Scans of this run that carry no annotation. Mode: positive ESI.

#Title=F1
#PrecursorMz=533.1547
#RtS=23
# MZ,Height
381.0674,8
363.1009,6
363.0588,4
362.0968,100
353.0902,51
345.0878,4
344.0864,17
323.0826,4
321.0492,17
293.0692,3
281.0697,28
279.0379,13
273.0660,3
272.0645,49
263.0587,37
261.0266,14
254.0538,7
251.0581,5
219.0154,3
200.0426,29
191.0383,43
182.0336,21

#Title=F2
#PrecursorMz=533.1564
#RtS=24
# MZ,Height
381.0727,7
364.0934,4
363.0954,6
363.0567,3
362.0969,100
354.0929,2
353.0915,47
344.0843,14
332.0837,9
321.0519,14
281.0695,31
279.0385,9
272.0654,50
263.0612,27
261.0284,9
254.0556,2
251.0585,5
242.0534,4
209.0524,4
200.0453,27
191.0389,41
182.0333,20

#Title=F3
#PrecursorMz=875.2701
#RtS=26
# MZ,Height
533.6537,7
533.1539,13
364.0915,3
363.0979,10
362.0966,100
353.0892,4

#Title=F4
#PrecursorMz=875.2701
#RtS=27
# MZ,Height
533.6577,3
533.1539,13
364.0970,3
363.1000,8
362.0966,100
353.0910,4
272.0642,2

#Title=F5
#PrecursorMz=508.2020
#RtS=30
# MZ,Height
365.1070,15
331.1210,2
279.0338,3
264.0750,3
261.0275,2
191.0392,2
182.0387,2
167.0918,6
166.0862,63
149.0567,8
145.0505,2
131.0476,3
121.0848,9
120.0802,100
103.0544,2

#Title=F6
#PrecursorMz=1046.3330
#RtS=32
# MZ,Height
534.1628,9
533.6591,14
533.1552,41
366.1348,4
365.1068,15
363.1013,7
362.0966,100
360.1469,2
343.1236,3
325.1170,6
204.0870,2
163.0580,9

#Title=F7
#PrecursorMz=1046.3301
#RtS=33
# MZ,Height
704.1995,2
534.6625,3
534.1590,9
533.6577,18
533.1544,41
366.1113,2
365.1050,22
364.0979,3
363.0998,12
362.0966,100
360.1465,2
343.1224,4
325.1131,7
181.0721,2
163.0602,7

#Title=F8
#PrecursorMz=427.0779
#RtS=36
# MZ,Height
353.0888,7
321.0500,24
280.0565,12
279.0373,100
262.0354,13
261.0291,46
245.0487,11
231.0160,9
219.0147,22
205.0297,9
203.0211,11
201.0088,31
200.0547,8
195.0166,10
194.9934,7
189.0072,9
177.0079,12
171.0002,17
158.9943,10
128.9845,11
123.0464,7
116.9864,15

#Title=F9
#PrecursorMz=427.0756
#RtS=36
# MZ,Height
352.1642,7
325.0380,7
298.0539,8
297.0426,12
279.0402,100
262.0344,8
261.0295,75
237.0306,11
227.8956,10
219.0186,34
207.0161,10
204.0209,7
203.0248,7
201.0070,23
194.9980,11
189.0052,20
185.0171,11
180.0234,8
177.0043,21
170.9956,28
152.9835,8
144.0305,7

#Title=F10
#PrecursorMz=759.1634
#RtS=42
# MZ,Height
604.1512,12
603.1364,45
543.1196,14
541.6929,8
531.0166,8
528.0956,10
484.1071,25
483.1013,100
441.0966,10
437.0560,34
436.0556,10
435.0559,46
419.0397,16
417.0475,33
393.0661,12
380.9963,9
322.0540,11
321.0503,90
279.0385,50
274.0910,10
261.0240,33
204.0847,12

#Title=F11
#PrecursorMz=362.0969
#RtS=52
# MZ,Height
355.9537,17
347.0964,61
279.0388,41
272.0670,37
229.0586,16
219.0178,15
212.9810,15
203.0552,21
201.0093,14
191.0381,100
184.9562,16
182.9962,21
182.0302,41
170.9949,14
169.0252,14
145.0479,38
140.0278,23
127.0311,21
117.0575,15
109.0301,22
98.9817,13
97.0290,29

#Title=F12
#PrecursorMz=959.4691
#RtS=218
# MZ,Height
859.4042,3
858.9141,5
858.6439,3
858.3958,6
673.3112,2
385.2435,7
287.1794,11
286.1758,100
211.1427,29
189.1221,5
185.1622,3
184.1549,2
183.1499,19
171.1144,3

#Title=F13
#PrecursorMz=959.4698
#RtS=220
# MZ,Height
887.9254,4
859.4080,5
858.9112,9
858.6844,3
858.3856,4
852.1484,4
826.3663,3
751.8394,3
669.1852,3
386.2419,3
385.2497,7
287.1787,12
286.1751,100
241.0811,4
212.1475,6
211.1437,22
197.1258,3
189.1215,14
184.1492,3
183.1482,22
129.0712,3
112.0746,3

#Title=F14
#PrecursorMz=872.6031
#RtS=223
# MZ,Height
843.4339,6
785.8863,6
521.7819,6
428.2136,12
385.2520,5
357.1797,6
313.1840,6
287.1786,16
286.1769,100
244.0920,19
228.1676,10
227.0682,5
212.1434,5
211.1453,31
189.1233,14
186.1322,5
185.1273,16
183.1481,28
181.0657,5
158.1362,9
157.1339,51
129.1018,16

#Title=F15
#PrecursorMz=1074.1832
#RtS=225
# MZ,Height
979.4845,3
979.1271,4
946.4318,3
946.1180,4
940.7552,2
940.4457,2
896.7299,4
775.3151,2
774.6561,4
385.2399,6
287.1804,16
286.1762,100
284.1614,2
215.1359,3
212.1445,2
211.1427,20
183.1487,8

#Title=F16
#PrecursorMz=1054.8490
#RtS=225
# MZ,Height
978.7928,8
941.0862,6
940.4547,10
940.1356,6
940.0839,13
902.3846,7
887.7648,6
868.3926,9
845.7109,7
810.4766,7
807.0281,7
801.2015,8
622.0298,10
286.1790,7
284.1538,8
244.0905,8
229.1743,16
228.1703,100
212.1482,9
211.1438,15
184.1570,7
183.1482,21

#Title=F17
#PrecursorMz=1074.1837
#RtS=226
# MZ,Height
979.4502,5
979.1368,7
978.7784,5
957.8556,4
941.4139,5
838.7431,5
812.6852,6
812.3417,7
778.8455,5
770.0579,5
757.7713,5
732.9684,5
549.8469,5
365.1121,6
299.1418,5
287.1821,15
286.1769,100
211.1414,13
197.1304,5
189.1251,5
183.1508,18
126.0510,5

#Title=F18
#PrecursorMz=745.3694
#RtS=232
# MZ,Height
725.3102,8
716.8081,8
666.8094,7
622.0552,10
574.2729,8
434.1501,11
398.1225,10
385.0564,10
347.1231,13
333.0702,7
286.1732,100
259.0908,10
242.0739,8
214.0870,7
211.1472,15
203.0613,13
189.1218,16
185.0533,9
183.1478,38
183.1155,12
175.0692,12
171.0768,7

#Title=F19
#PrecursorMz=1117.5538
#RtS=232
# MZ,Height
1117.5615,21
1023.5204,10
975.9612,11
975.4703,19
974.9571,25
974.4684,26
965.4510,10
924.9217,11
860.3860,12
774.8328,9
774.3362,10
724.8154,13
563.2031,9
386.2553,9
355.0436,11
333.0593,23
302.1710,10
287.1778,25
286.1746,100
211.1433,23
204.0861,10
183.1503,17

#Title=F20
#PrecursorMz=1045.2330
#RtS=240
# MZ,Height
996.0220,34
862.4814,50
785.4423,52
784.9406,42
783.4186,46
729.4065,46
701.3722,38
666.3516,36
645.3334,45
644.8348,55
598.3179,62
572.8311,32
572.3259,59
485.2361,63
448.2320,36
426.2334,50
415.2512,41
372.1513,100
243.1090,93
226.0832,34
197.1295,35
169.1325,38

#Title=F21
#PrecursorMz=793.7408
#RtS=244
# MZ,Height
764.9263,18
764.4234,52
763.9276,44
755.4136,17
718.0824,12
717.3998,13
716.7288,21
623.0142,19
622.6803,28
622.3436,15
514.1761,35
443.1431,26
339.2014,47
284.1253,61
256.1321,16
231.0604,13
213.0875,100
211.1407,14
203.0642,20
198.1208,12
185.0576,12
183.1474,22

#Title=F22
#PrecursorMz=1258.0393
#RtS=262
# MZ,Height
1258.0500,44
1236.7439,14
1212.1405,24
1200.7047,16
1189.9958,14
1144.6516,15
1143.6669,31
863.4701,16
784.9627,19
752.4764,14
638.4211,18
525.3310,20
412.2589,35
397.2770,14
384.2542,15
367.1430,14
366.1374,24
313.1830,13
300.1687,21
299.1689,100
228.1338,51
138.0529,17

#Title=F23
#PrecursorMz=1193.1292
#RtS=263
# MZ,Height
1063.9518,6
1054.4056,5
863.5188,4
785.4347,6
677.3367,4
622.3930,8
566.3516,5
529.3004,6
509.2993,5
426.2794,5
396.2223,12
367.1413,10
366.1409,100
326.1883,4
325.1839,5
204.0848,59
197.1317,8
186.0742,18
169.1369,9
168.0641,34
138.0538,12
126.0559,13

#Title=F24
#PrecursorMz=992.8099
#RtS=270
# MZ,Height
862.4801,62
729.4008,50
721.4579,44
603.3495,49
572.8310,50
572.3279,62
509.3074,46
495.2906,40
448.2296,49
426.2340,70
325.1868,53
298.1757,47
282.1805,39
280.1651,80
252.1078,40
230.1129,44
211.1442,47
205.1173,71
197.1278,100
183.1481,42
169.1328,74
136.0758,41

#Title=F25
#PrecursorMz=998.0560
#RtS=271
# MZ,Height
998.0556,49
862.4784,42
729.3985,32
721.4573,35
659.8872,31
622.3890,27
608.3766,31
603.3423,26
572.3290,43
495.2928,36
426.2339,40
396.2297,31
325.1839,55
280.1626,36
252.1099,38
230.1133,27
211.1453,25
205.1181,34
197.1278,100
183.1489,27
169.1324,62
136.0767,30

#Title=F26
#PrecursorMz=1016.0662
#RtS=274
# MZ,Height
973.7865,33
973.5345,33
862.4755,29
729.4057,32
622.3970,40
572.3348,28
566.3260,25
510.3137,26
509.3103,56
448.2261,32
426.2356,31
397.2279,24
396.2215,58
365.2039,25
325.1850,100
298.1724,41
230.1160,28
211.1446,33
205.1186,27
197.1267,54
169.1331,82
143.1159,31

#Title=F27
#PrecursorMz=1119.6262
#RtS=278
# MZ,Height
1038.0416,13
1037.5546,20
776.4694,14
578.3057,16
480.3141,14
453.2455,16
436.2498,14
410.2371,21
367.2330,35
341.1874,30
340.1652,21
324.2320,13
282.1823,25
268.1656,21
245.1324,26
239.1505,14
226.1195,100
217.1345,20
211.1468,28
183.1469,18
169.0995,19
136.0747,13

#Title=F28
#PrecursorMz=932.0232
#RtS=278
# MZ,Height
932.0289,48
893.4868,18
881.5359,19
753.4401,35
640.8898,17
640.3690,29
507.2231,51
484.7841,20
444.2406,27
410.2390,22
326.2092,21
245.1272,37
226.1181,64
223.1552,18
217.1307,26
212.1432,20
211.1435,100
199.1067,23
183.1498,62
136.0768,22
129.1023,36
110.0703,45

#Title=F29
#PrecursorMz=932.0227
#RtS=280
# MZ,Height
881.5383,26
753.4434,26
640.3808,33
507.2247,42
444.2332,35
411.2465,23
410.2339,25
340.1606,25
326.2029,23
268.1282,23
245.1270,53
226.1166,100
217.1314,31
211.1429,81
199.1072,28
198.1262,37
183.1486,53
181.0987,25
169.0939,23
136.0741,44
129.1013,27
110.0716,28

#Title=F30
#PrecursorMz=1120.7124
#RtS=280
# MZ,Height
1038.0494,27
578.3060,26
566.3282,30
480.3187,23
473.2384,57
453.2453,35
437.2147,38
436.2540,22
410.2386,51
367.2325,26
340.1636,42
324.2285,37
318.1463,35
268.1654,40
245.1283,36
233.1275,28
226.1189,100
217.1331,24
211.1438,64
183.1480,51
169.0972,33
136.0749,24

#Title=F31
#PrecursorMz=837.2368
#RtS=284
# MZ,Height
578.3057,21
480.3182,20
473.2368,26
437.2213,28
410.2397,22
367.2343,27
340.1656,36
318.1508,21
268.1626,20
261.1234,21
245.1264,36
233.1290,27
227.1012,36
226.1179,100
217.1351,31
211.1463,35
199.1083,29
198.1230,40
183.1494,66
169.0977,24
136.0733,35
120.0793,22

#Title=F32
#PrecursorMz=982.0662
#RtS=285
# MZ,Height
974.0005,27
973.5118,25
677.3807,19
566.3265,18
473.2396,37
453.2442,31
410.2390,26
367.2322,20
340.1839,26
340.1605,23
324.2261,21
318.1443,24
282.1825,20
268.1640,22
245.1284,30
233.1355,22
226.1166,100
211.1427,52
197.1283,25
183.1484,64
136.0767,30
86.0955,23

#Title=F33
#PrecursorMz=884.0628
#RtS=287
# MZ,Height
816.6393,21
578.2979,17
465.2174,20
410.2388,29
340.1624,39
324.2327,22
268.1634,27
261.1242,20
245.1298,22
233.1321,22
227.1013,31
226.1174,100
217.1319,47
211.1419,35
209.0898,20
198.1238,43
183.1496,29
169.1325,17
169.0983,20
136.0732,34
120.0797,19
115.0861,20

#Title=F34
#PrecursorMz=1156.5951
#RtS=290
# MZ,Height
776.4675,24
677.3977,24
584.8065,23
584.3055,43
578.2941,27
566.3266,27
550.2967,22
473.2418,37
453.2429,42
410.2396,44
408.1922,24
367.2328,23
340.1639,39
318.1418,32
268.1675,48
245.1264,33
244.1653,33
226.1187,100
211.1443,52
183.1479,69
169.0976,33
136.0754,26

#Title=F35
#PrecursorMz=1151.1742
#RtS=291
# MZ,Height
889.5521,37
776.4726,33
584.8062,38
584.3069,66
578.2995,41
566.3307,31
473.2402,47
465.2126,32
453.2419,53
437.2195,33
410.2397,87
367.2325,45
340.1621,43
318.1424,38
282.1795,30
268.1652,59
245.1288,38
244.1639,31
226.1177,100
211.1438,82
183.1487,65
136.0745,31

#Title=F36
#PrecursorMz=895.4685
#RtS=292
# MZ,Height
584.3006,37
578.2928,40
566.3299,31
480.3198,23
453.2416,36
410.2419,35
340.1841,39
340.1614,33
318.1464,22
268.1663,46
245.1270,49
244.1662,46
233.1254,32
227.1199,24
227.1023,36
226.1163,100
217.1351,25
211.1431,66
183.1500,64
136.0745,57
120.0797,25
115.0867,24

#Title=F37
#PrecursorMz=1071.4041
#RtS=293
# MZ,Height
965.1155,25
942.5021,26
584.8131,40
584.2993,30
578.3092,17
473.2402,29
437.2181,21
436.2530,17
367.2376,23
343.2314,21
340.1722,23
324.2306,25
282.1816,20
268.1669,17
245.1287,40
244.1665,45
226.1174,100
217.1322,16
211.1441,37
183.1485,38
136.0758,19
115.0840,17

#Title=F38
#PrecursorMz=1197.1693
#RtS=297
# MZ,Height
1059.6260,22
721.4223,19
687.8792,53
687.3754,69
624.3726,35
598.2946,24
511.2828,18
470.2429,21
436.2529,60
388.1592,26
366.1363,25
345.1784,17
340.1637,17
339.2032,17
323.1715,34
226.1172,100
211.1426,19
204.0869,19
198.1206,21
183.1493,50
168.0640,16
101.0709,16

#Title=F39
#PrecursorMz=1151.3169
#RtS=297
# MZ,Height
1143.6294,13
625.3754,13
624.3724,24
598.3006,21
487.2690,15
453.2395,17
436.2532,43
410.2437,16
408.1916,14
366.1399,16
339.2025,14
323.1711,19
309.1552,15
268.1634,24
261.1183,13
245.1284,13
226.1179,100
217.1336,13
211.1431,49
204.0857,16
198.1240,20
183.1494,51

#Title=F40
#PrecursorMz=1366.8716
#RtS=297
# MZ,Height
1143.6516,15
1059.6138,37
721.4160,17
624.3725,39
599.2978,15
598.3031,22
596.3676,14
511.2891,37
470.2376,15
437.2560,14
436.2565,51
408.2600,22
327.1661,20
323.1724,28
309.1565,16
228.1334,16
227.1221,16
226.1183,100
211.1439,25
198.1239,18
183.1486,35
115.0852,16

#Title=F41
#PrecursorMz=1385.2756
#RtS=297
# MZ,Height
946.5511,20
697.3672,18
662.4205,20
624.3679,36
480.3181,18
437.2523,22
436.2561,33
426.2394,17
410.2367,20
367.2316,24
345.1787,20
323.1692,25
318.1437,18
309.1577,24
268.1652,22
227.1265,16
226.1185,100
211.1418,39
204.0874,16
198.1221,27
183.1471,31
169.0990,21

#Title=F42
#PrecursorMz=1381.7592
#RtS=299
# MZ,Height
1143.6465,24
1059.6163,20
624.3711,38
598.3027,23
511.2870,33
480.3159,26
453.2479,33
436.2526,57
410.2393,30
340.1624,27
327.1657,20
325.1822,20
323.1700,41
268.1653,28
257.1230,29
226.1177,100
211.1437,52
205.1193,24
197.1271,23
183.1487,57
169.1323,22
169.0955,39

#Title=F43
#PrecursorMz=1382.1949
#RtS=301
# MZ,Height
1143.6316,15
785.4485,15
598.3053,18
566.3309,14
470.2386,14
453.2407,24
437.2563,15
436.2539,38
422.2365,14
410.2416,22
396.2233,18
388.1682,17
367.2287,18
339.2357,23
323.1725,24
309.1562,25
226.1528,19
226.1193,100
211.1442,36
198.1210,24
183.1457,33
169.1037,16

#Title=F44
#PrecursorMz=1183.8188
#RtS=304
# MZ,Height
1172.6016,12
1172.1193,14
1143.6492,15
1060.6361,11
1059.6124,11
905.4794,12
753.4370,11
640.3751,13
624.3691,16
598.3016,17
511.2832,13
436.2556,37
422.2439,12
342.1813,14
341.1808,31
323.1745,27
268.1651,11
257.1264,13
227.1194,15
226.1191,100
211.1430,32
183.1492,35

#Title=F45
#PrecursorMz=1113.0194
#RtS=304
# MZ,Height
862.4789,18
697.3746,18
624.3657,26
598.2986,23
566.3288,16
507.2184,20
487.2527,16
470.2410,18
436.2568,39
408.2529,15
323.1767,22
282.1781,17
230.1145,17
226.1167,100
211.1438,45
204.0852,28
198.1230,30
197.1300,28
183.1496,49
138.0535,20
126.0546,16
115.0854,20

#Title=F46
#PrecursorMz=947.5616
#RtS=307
# MZ,Height
470.2449,12
436.2551,23
410.2426,12
354.1751,12
340.1650,13
339.2019,11
323.1693,19
268.1631,11
245.1346,11
243.1413,13
227.1188,14
226.1531,14
226.1176,100
212.1449,18
211.1434,42
209.0906,13
198.1218,14
197.1262,11
183.1484,41
169.1331,30
136.0741,18
110.0721,17

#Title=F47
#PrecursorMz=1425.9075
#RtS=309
# MZ,Height
1190.6740,27
893.9880,20
640.8854,34
624.3804,47
606.3597,24
599.3020,18
598.3012,26
527.3150,19
511.2875,33
470.2432,26
437.2618,27
436.2558,81
419.2322,21
327.1664,37
323.1714,30
322.1743,24
309.1577,25
226.1199,100
211.1455,36
183.1499,50
136.0735,20
110.0706,23

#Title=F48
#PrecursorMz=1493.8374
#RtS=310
# MZ,Height
1293.3816,17
1293.0439,26
862.4802,19
697.3690,23
624.3745,31
598.3087,21
511.2836,20
437.2584,19
436.2553,73
408.2620,16
400.2258,20
399.2234,34
382.2127,15
381.2153,24
371.2306,27
327.1632,20
323.1759,21
286.1397,37
268.1295,36
226.1188,100
185.0902,16
183.1495,15

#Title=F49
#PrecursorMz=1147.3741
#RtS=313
# MZ,Height
1143.6537,16
1059.6222,14
624.3651,21
598.3019,28
511.2897,23
470.2462,17
438.3112,16
436.2560,32
388.1652,15
354.1794,16
327.1688,22
323.1729,18
309.1536,14
231.1156,15
226.1536,18
226.1182,100
211.1444,42
203.1217,38
197.1282,28
183.1470,43
169.1348,19
155.1172,23

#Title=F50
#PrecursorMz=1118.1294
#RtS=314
# MZ,Height
862.4739,18
788.4265,15
683.3941,17
578.2980,28
566.3358,16
511.2978,16
453.2528,30
436.2545,29
410.2441,23
340.1594,20
323.1768,22
305.1594,15
245.1295,26
244.1659,22
227.1049,16
226.1177,100
217.1307,25
211.1424,35
209.0901,16
199.1406,16
197.1283,20
183.1496,36

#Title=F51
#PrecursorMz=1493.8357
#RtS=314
# MZ,Height
1292.7144,19
1143.6367,18
1059.6138,21
834.5139,25
624.3719,20
598.3033,22
511.2834,43
440.2511,21
436.2513,61
408.2595,39
400.2228,18
399.2239,55
381.2107,50
371.2219,20
327.1653,35
323.1705,18
286.1429,24
268.1273,46
226.1200,100
211.1447,36
183.1474,31
115.0867,26

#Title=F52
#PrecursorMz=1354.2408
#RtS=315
# MZ,Height
1334.6698,38
1172.6256,35
1171.6112,53
1167.6140,43
889.5486,36
776.4567,30
584.3143,38
578.2885,62
566.3271,56
480.3212,34
473.2347,60
465.2181,36
453.2460,58
410.2385,45
367.2352,44
268.1642,66
245.1266,34
233.1278,28
226.1197,100
211.1490,29
183.1484,47
136.0754,34

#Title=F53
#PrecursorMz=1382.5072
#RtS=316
# MZ,Height
1365.7303,36
1364.7347,81
1363.7321,100
1167.6108,48
889.5513,47
777.4690,30
736.3688,42
584.3043,34
578.2930,53
566.3251,41
480.3178,30
473.2369,39
465.2115,29
453.2442,40
437.2196,34
410.2388,49
367.2326,40
340.1631,31
268.1646,56
244.1656,33
226.1179,64
211.1446,53

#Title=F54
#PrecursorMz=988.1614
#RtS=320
# MZ,Height
624.3765,15
534.3052,12
511.2873,27
493.2653,13
453.2402,13
436.2528,22
408.2618,13
354.1761,22
327.1616,11
325.1852,15
323.1701,28
261.1235,15
226.1540,18
226.1194,100
217.1350,12
211.1439,34
198.1236,15
197.1281,12
183.1482,43
181.0973,13
115.0880,17
110.0705,23

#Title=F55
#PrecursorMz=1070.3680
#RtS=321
# MZ,Height
624.3749,26
552.3077,14
470.2434,22
460.2162,18
453.2477,20
436.2532,28
408.2220,16
354.1765,23
340.1911,15
327.1660,18
324.1731,16
323.1706,17
245.1293,19
227.1199,19
226.1519,24
226.1176,100
212.1435,14
211.1444,27
198.1225,23
197.1274,16
183.1490,62
136.0749,15

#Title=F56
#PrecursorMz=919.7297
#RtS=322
# MZ,Height
661.3834,17
626.8849,17
624.3652,15
507.2271,16
470.2339,16
453.2470,17
436.2519,29
354.1745,26
327.1676,29
323.1725,29
309.1556,19
268.1667,18
245.1288,31
233.1258,16
226.1552,36
226.1175,100
211.1441,57
205.1219,16
198.1219,21
183.1475,39
129.1012,16
101.0724,24

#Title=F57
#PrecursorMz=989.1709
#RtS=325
# MZ,Height
873.5608,20
697.3765,25
624.3807,20
598.2969,22
511.2833,19
470.2530,29
440.2428,24
436.2506,23
408.2507,22
354.1771,43
339.1981,18
327.1674,19
325.1873,19
323.1710,30
309.1574,23
226.1177,100
212.1373,25
211.1430,27
197.1257,21
183.1472,68
169.1371,22
159.0879,19

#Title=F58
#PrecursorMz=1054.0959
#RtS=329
# MZ,Height
906.4851,16
897.4858,15
862.4764,13
729.4027,14
664.4169,14
511.2861,19
436.2563,17
354.1800,23
339.2014,13
327.1676,20
323.1696,21
268.1642,20
233.1299,17
227.1100,14
226.1537,22
226.1177,100
211.1487,31
198.1280,17
183.1473,36
181.0962,13
169.1333,20
129.1039,13

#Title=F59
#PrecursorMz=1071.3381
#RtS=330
# MZ,Height
893.4914,16
697.3701,18
640.3756,23
625.3654,15
624.3661,19
598.3104,17
511.2870,25
484.7929,17
470.2389,16
448.2259,19
436.2538,33
426.2335,18
354.1767,15
342.1894,15
327.1707,16
323.1739,31
230.1134,17
227.1137,20
226.1181,100
211.1455,28
183.1497,44
110.0732,16

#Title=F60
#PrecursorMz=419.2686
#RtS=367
# MZ,Height
402.9432,4
399.0999,4
379.2010,4
375.1007,3
325.9608,3
284.1545,6
283.1446,8
267.1490,4
266.1313,7
265.1308,100
259.9759,3
248.1267,9
247.1221,62
239.1374,3
231.1066,6
229.1122,20
214.9164,3
211.0984,26
200.9111,3
200.0819,3
166.0183,3
109.0385,4

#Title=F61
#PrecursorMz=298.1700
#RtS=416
# MZ,Height
294.3613,4
293.1633,31
279.1806,3
279.1460,11
278.1808,4
277.1967,4
276.1583,15
276.0573,3
275.1522,100
269.9792,4
261.1287,4
258.1465,6
257.1466,14
256.7313,4
239.1298,11
213.8757,4
193.0743,3
190.9592,6
157.0119,3
133.0153,4
132.9452,3
105.0700,4

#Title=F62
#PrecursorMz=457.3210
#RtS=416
# MZ,Height
311.1765,4
294.1648,4
293.1634,38
277.1880,6
276.1561,12
275.1535,100
258.1463,3
257.1422,25
239.1332,13

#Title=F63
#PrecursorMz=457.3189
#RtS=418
# MZ,Height
311.1727,5
294.1664,7
293.1643,45
277.1846,5
277.1583,3
276.1552,11
275.1527,100
257.1422,26
239.1307,11

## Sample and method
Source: Homo sapiens
Instrument: maXis
Study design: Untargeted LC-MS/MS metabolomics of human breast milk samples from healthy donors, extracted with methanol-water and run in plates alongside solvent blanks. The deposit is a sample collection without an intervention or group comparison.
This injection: material: breast milk; method: positive ESI, C18 RP-UPLC, maXis Impact, 5 uL injection; extract: methanol-water (4:1); clinical group: healthy
Accession: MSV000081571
